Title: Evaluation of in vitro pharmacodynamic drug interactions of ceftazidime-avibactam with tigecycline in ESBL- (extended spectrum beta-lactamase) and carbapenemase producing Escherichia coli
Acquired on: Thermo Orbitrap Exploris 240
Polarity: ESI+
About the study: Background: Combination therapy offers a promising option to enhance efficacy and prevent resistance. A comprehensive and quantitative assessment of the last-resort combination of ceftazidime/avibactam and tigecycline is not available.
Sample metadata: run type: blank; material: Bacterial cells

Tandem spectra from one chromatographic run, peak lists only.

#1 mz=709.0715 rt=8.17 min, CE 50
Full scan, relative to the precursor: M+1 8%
# mz, Relative intensity %
228.4235, 100
228.4527, 35

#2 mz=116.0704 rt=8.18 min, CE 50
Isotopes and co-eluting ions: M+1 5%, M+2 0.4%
# mz, Relative intensity %
70.0650, 100
116.0705, 22

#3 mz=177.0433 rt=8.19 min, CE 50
# mz, Relative intensity %
79.3940, 100
86.4545, 79
93.8715, 74

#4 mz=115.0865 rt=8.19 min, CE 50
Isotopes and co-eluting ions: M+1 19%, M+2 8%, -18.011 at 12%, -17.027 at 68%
# mz, Relative intensity %
46.0500, 4
70.0650, 100
94.9107, 4
102.9189, 4
115.0867, 12

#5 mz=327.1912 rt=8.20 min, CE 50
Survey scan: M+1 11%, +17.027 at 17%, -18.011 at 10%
# mz, Relative intensity %
51.7073, 13
71.2778, 13
95.1532, 14
114.0551, 52
157.1870, 14
168.1016, 41
228.4171, 100

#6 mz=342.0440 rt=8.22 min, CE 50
# mz, Relative intensity %
70.0651, 100
133.0312, 74
183.1481, 46
330.3281, 46

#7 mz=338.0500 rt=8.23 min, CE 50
# mz, Relative intensity %
84.1885, 24
92.7743, 25
100.8188, 24
110.1545, 24
126.0371, 25
139.2621, 22
153.3372, 25
166.6985, 27
228.4065, 100
235.7342, 24

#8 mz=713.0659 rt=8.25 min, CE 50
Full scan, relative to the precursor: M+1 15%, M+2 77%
# mz, Relative intensity %
111.0811, 80
147.8083, 100
462.3343, 99
543.3718, 88

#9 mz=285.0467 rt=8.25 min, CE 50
# mz, Relative intensity %
120.1395, 52
140.1432, 54
164.9206, 100
212.0757, 46

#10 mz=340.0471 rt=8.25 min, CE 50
# mz, Relative intensity %
50.9220, 16
75.0504, 15
87.6017, 16
91.1320, 16
111.0563, 20
228.4101, 100

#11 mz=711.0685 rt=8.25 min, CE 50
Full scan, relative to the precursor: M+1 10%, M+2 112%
# mz, Relative intensity %
89.7440, 30
93.7133, 41
164.2326, 31
228.3971, 66
228.4261, 100
322.9117, 38

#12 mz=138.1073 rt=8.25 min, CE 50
# mz, Relative intensity %
61.9236, 28
84.0809, 100

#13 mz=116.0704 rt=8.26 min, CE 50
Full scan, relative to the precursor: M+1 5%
# mz, Relative intensity %
70.0650, 100
116.0705, 23

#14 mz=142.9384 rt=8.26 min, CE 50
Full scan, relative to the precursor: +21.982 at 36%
# mz, Relative intensity %
53.1511, 88
61.9700, 69
62.3919, 76
70.0653, 100
123.6658, 70

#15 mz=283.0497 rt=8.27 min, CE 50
# mz, Relative intensity %
70.3973, 24
85.1216, 21
164.9209, 42
226.4761, 20
228.4010, 100
228.4335, 96

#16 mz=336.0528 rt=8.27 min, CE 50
# mz, Relative intensity %
52.4014, 22
61.6459, 24
85.4052, 26
110.7583, 19
150.7664, 22
228.4072, 100

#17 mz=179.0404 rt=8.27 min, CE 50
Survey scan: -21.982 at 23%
# mz, Relative intensity %
41.9100, 100
43.8088, 87
52.8600, 94
93.1894, 89
109.4056, 76
118.2683, 75
125.8129, 81
137.9304, 82

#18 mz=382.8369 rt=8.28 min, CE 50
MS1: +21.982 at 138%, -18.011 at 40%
# mz, Relative intensity %
80.9476, 100
133.0568, 92
135.0619, 99
214.1195, 96

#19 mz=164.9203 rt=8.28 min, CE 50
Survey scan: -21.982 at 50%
# mz, Relative intensity %
91.0544, 19
119.0488, 17
123.0440, 40
141.8685, 16
164.9203, 100

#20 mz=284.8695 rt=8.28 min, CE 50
# mz, Relative intensity %
164.9209, 100
217.0167, 68
217.0435, 67
264.0824, 72

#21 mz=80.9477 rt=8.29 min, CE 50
# mz, Relative intensity %
46.8804, 1
62.3659, 1
80.9477, 100

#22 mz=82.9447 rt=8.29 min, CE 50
# mz, Relative intensity %
42.0337, 6
48.9521, 3
82.9448, 100

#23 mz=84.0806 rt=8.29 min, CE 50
# mz, Relative intensity %
56.0494, 38
84.0806, 100

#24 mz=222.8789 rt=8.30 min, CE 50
# mz, Relative intensity %
54.9985, 9
62.4247, 10
108.4782, 10
117.2452, 10
123.1970, 11
164.9205, 100

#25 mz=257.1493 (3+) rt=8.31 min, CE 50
# mz, Relative intensity %
80.9478, 17
84.0806, 15
92.8501, 10
98.0599, 100
98.0964, 72
126.0550, 31
127.0891, 9
148.0468, 9
228.4125, 44
427.5632, 10

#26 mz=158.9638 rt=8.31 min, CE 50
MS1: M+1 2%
# mz, Relative intensity %
90.9766, 100

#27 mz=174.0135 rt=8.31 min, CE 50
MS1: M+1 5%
# mz, Relative intensity %
41.0341, 27
56.7701, 29
154.5129, 27
156.7806, 30
174.0135, 100

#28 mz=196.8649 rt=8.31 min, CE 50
# mz, Relative intensity %
67.2084, 21
70.0651, 88
81.3815, 20
84.0446, 28
98.0598, 100
152.7875, 25

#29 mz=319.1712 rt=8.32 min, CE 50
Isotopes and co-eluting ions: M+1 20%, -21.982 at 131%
# mz, Relative intensity %
62.9817, 10
75.2934, 8
133.5242, 8
137.5669, 8
153.5189, 8
228.4023, 54
228.4345, 42
319.1712, 100

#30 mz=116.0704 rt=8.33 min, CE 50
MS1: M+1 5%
# mz, Relative intensity %
70.0650, 100
116.0705, 23
